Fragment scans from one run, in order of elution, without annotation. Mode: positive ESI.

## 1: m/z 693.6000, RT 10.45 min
             Peak m/z    relative abundance
-------------------------------------------
             184.0773                     1
             351.2868                   100
             352.2927                    21
             353.2952                     3
             363.2884                     9
             364.2911                     2
             365.3033                    60
             366.3074                    13
             367.2607                     3
             690.4945                     1
             691.4855                     3
             691.5312                     2

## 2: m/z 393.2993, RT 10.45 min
             Peak m/z    relative abundance
-------------------------------------------
              86.0948                    25
             100.1180                     2
             121.0987                     2
             132.1011                    36
             134.1096                     2
             233.0339                     3
             281.0636                     2
             350.3464                     5
             351.2863                    20
             352.2890                     5
             359.2874                     2
             378.3369                     6
             379.2587                     3
             391.1927                     3
             391.2323                     4
             391.2932                     3
             391.3338                     3
             393.2982                   100

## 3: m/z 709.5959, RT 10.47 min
             Peak m/z    relative abundance
-------------------------------------------
             184.0730                    17
             185.0775                     2
             351.2881                   100
             352.2521                     1
             352.2906                    22
             353.2924                     3
             365.3028                     5
             366.3095                     3
             379.2820                     5
             380.2861                     1
             381.2987                     8
             706.5034                     2
             706.5983                     4
             707.5439                     1

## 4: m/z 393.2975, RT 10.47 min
             Peak m/z    relative abundance
-------------------------------------------
              81.0670                     4
              83.0828                     4
              86.0291                     3
              86.0945                    31
             103.9906                     3
             132.1006                   100
             133.1009                     3
             265.2497                     6
             266.1938                     3
             267.1192                     2
             313.3004                     3
             350.3489                     8
             351.2870                     8
             352.2915                     3
             378.3368                     4
             391.2831                     5
             391.4048                     5
             393.2970                    57

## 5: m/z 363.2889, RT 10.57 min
             Peak m/z    relative abundance
-------------------------------------------
              97.0960                     6
             137.1317                     5
             156.0780                     5
             186.0820                     7
             189.1455                     6
             202.1071                     6
             211.2230                     9
             239.1074                     6
             321.2148                     7
             335.3118                     8
             337.3483                     6
             339.2231                    15
             341.2167                     7
             345.2533                     5
             345.2969                     5
             357.2338                     6
             361.2845                    15
             363.2895                   100

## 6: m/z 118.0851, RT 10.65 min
             Peak m/z    relative abundance
-------------------------------------------
              99.9449                     3
             100.1112                     4
             118.0855                   100

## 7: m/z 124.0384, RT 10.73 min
             Peak m/z    relative abundance
-------------------------------------------
              78.0296                     3
              96.0446                     3
             101.9482                     3
             124.0379                   100

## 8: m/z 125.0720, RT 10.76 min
             Peak m/z    relative abundance
-------------------------------------------
              84.0602                    12
             115.9605                    28
             116.9688                    10
             125.0729                   100

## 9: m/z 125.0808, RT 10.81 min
             Peak m/z    relative abundance
-------------------------------------------
              83.0575                    11
             115.9645                     8
             116.9661                     5
             125.0807                   100

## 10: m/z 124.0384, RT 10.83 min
             Peak m/z    relative abundance
-------------------------------------------
             119.0424                     4
             124.0377                   100

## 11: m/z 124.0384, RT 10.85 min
             Peak m/z    relative abundance
-------------------------------------------
              80.0472                     3
             116.9726                     4
             124.0391                   100

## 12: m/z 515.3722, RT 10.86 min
             Peak m/z    relative abundance
-------------------------------------------
              90.0534                     3
             189.1248                     3
             193.1178                     4
             203.1809                     3
             234.0885                     3
             245.1274                     3
             262.1513                     8
             275.1910                     3
             313.2971                     5
             334.7603                     4
             343.2647                     4
             452.4391                     4
             465.3841                     4
             495.7649                     3
             499.3801                     8
             501.3803                     3
             513.3523                    83
             515.3732                   100

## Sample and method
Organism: Mus musculus
MS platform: maXis
Preparation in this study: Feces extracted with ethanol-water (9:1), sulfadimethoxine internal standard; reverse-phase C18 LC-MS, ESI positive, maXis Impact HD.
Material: feces
Treatment: high-fat diet
Genotype: Cd8a knockout
Health: NASH, obesity, CD8KO
Strain: C57Bl/6
Method: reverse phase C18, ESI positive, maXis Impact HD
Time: 6 months
Extract: ethanol-water (9:1)
Antibiotics: none
Title: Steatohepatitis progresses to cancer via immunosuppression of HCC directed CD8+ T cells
